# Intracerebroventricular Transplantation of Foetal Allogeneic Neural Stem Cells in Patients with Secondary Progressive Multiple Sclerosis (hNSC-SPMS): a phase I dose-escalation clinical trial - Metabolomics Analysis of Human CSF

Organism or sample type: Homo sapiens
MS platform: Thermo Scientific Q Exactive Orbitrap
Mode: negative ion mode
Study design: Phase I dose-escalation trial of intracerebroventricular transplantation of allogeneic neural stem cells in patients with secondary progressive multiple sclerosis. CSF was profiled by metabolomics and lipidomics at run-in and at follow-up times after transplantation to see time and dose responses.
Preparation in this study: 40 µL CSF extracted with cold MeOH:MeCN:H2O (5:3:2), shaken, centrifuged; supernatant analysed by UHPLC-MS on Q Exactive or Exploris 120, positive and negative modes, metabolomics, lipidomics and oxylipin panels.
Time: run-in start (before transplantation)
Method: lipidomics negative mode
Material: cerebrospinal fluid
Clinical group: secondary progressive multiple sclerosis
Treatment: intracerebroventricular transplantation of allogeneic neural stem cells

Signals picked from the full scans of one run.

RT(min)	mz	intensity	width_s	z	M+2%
1.99	388.2712	6.4e4	3	-	-
1.99	313.6566	5.3e4	3	-	-
1.99	225.0615	4.9e4	5	-	-
1.99	297.5813	4.6e4	3	-	-
1.99	210.0702	4.4e4	4	-	-
1.99	152.0086	4.3e4	4	-	-
1.99	279.1637	4.0e4	3	-	-
1.99	312.4973	3.9e4	4	-	-
1.99	147.0292	3.7e4	5	-	-
1.99	296.5101	3.1e4	4	-	-
1.99	222.6786	2.6e4	4	-	-
1.99	311.0629	2.5e4	15	-	-
1.99	148.9579	2.1e4	2	-	-
1.99	200.1286	2.1e4	17	-	-
1.99	158.8580	2.0e4	3	-	-
1.99	189.1025	2.0e4	13	-	-
1.99	267.1353	1.7e4	39	-	-
1.99	519.1034	1.5e4	9	-	-
1.99	303.0026	1.5e4	3	-	-
1.99	182.1179	1.5e4	22	-	-
1.99	184.0094	1.3e4	5	-	-
2.00	304.9646	1.0e5	3	-	-
2.00	319.0333	9.9e4	3	-	-
2.00	159.9453	9.5e4	6	-	-
2.00	316.0572	8.2e4	18	-	-
2.00	179.9048	6.9e4	5	-	-
2.00	208.9753	6.7e4	3	-	-
2.00	457.0644	6.5e4	3	-	-
2.00	152.9671	5.6e4	5	-	-
2.00	377.0390	5.5e4	2	-	-
2.00	509.0641	5.2e4	3	-	-
2.00	473.1088	4.3e4	4	-	-
2.00	507.1389	4.0e4	3	-	-
2.00	287.0445	3.9e4	2	-	-
2.00	746.1372	3.7e4	4	-	-
2.00	581.0494	3.5e4	2	-	-
2.00	433.0294	3.4e4	2	-	-
2.00	579.0690	2.9e4	2	-	-
2.00	179.0192	2.7e4	5	-	-
2.00	246.1247	2.6e4	8	-	-
2.00	165.1021	2.4e4	11	-	-
2.00	344.9991	2.3e4	6	-	-
2.00	527.0201	2.2e4	4	-	-
2.00	165.0985	1.9e4	6	-	-
2.00	283.2282	1.9e4	12	-	-
2.00	151.9873	1.9e4	4	-	-
2.00	375.1809	1.6e4	13	-	-
2.00	477.0919	1.3e4	3	-	-
2.01	301.0409	1.1e5	5	-	-
2.01	226.9865	9.8e4	4	-	-
2.01	471.0660	8.1e4	3	1	32
2.01	419.0503	7.5e4	3	-	-
2.01	509.0099	6.8e4	3	1	-
2.01	595.1008	6.3e4	5	1	-
2.01	137.0264	4.7e4	5	-	-
2.01	154.9462	4.4e4	3	-	-
2.01	397.0662	4.4e4	4	-	-
2.01	479.1080	4.0e4	4	-	-
2.01	360.0845	3.6e4	2	-	-
2.01	232.9244	3.4e4	2	-	-
2.01	493.1241	3.3e4	4	-	-
2.01	228.9658	3.0e4	3	-	-
2.01	264.9835	2.8e4	5	-	-
2.01	388.8645	2.4e4	3	-	-
2.01	281.0156	2.4e4	8	-	-
2.01	284.1699	2.4e4	33	-	-
2.01	437.0249	2.3e4	2	-	-
2.01	434.0112	2.2e4	4	-	-
2.01	301.0317	2.0e4	4	-	-
2.01	490.9980	2.0e4	2	-	-
2.01	169.0159	1.7e4	4	-	-
2.01	157.7903	1.7e4	3	-	-
2.01	335.0605	1.6e4	2	-	-
2.01	244.9973	7.1e4	3	-	-
2.01	171.1381	7.0e4	43	-	-
2.01	173.0242	6.1e4	6	-	-
2.01	353.2006	3.6e4	5	-	-
2.01	361.0810	3.2e4	2	-	-
2.01	220.9954	3.1e4	52	-	-
2.01	389.2910	3.0e4	5	-	-
2.01	434.3200	2.3e4	5	-	-
2.01	367.2123	2.0e4	3	-	-
2.01	149.0593	1.8e4	5	-	-
2.01	239.2013	1.8e4	15	-	-
2.01	284.9742	1.6e4	3	-	-
2.01	236.9766	1.5e4	7	-	-
2.01	156.1019	1.5e4	9	-	-
2.01	165.2640	1.2e4	4	-	-
2.02	432.3050	2.7e4	9	-	-
2.02	225.1603	2.4e4	40	-	-
2.02	227.1399	2.1e4	11	-	-
2.02	191.0930	1.3e4	4	-	-
2.03	302.9854	1.6e4	3	-	-
2.03	229.1440	1.5e4	4	-	-
2.03	235.9792	1.4e4	5	-	-
2.03	263.1514	1.2e4	3	-	-
2.04	140.0706	8.9e4	44	-	-
2.04	219.1134	3.5e4	41	-	-
2.04	135.0551	1.7e4	11	-	-
2.04	240.1606	1.5e4	3	-	-
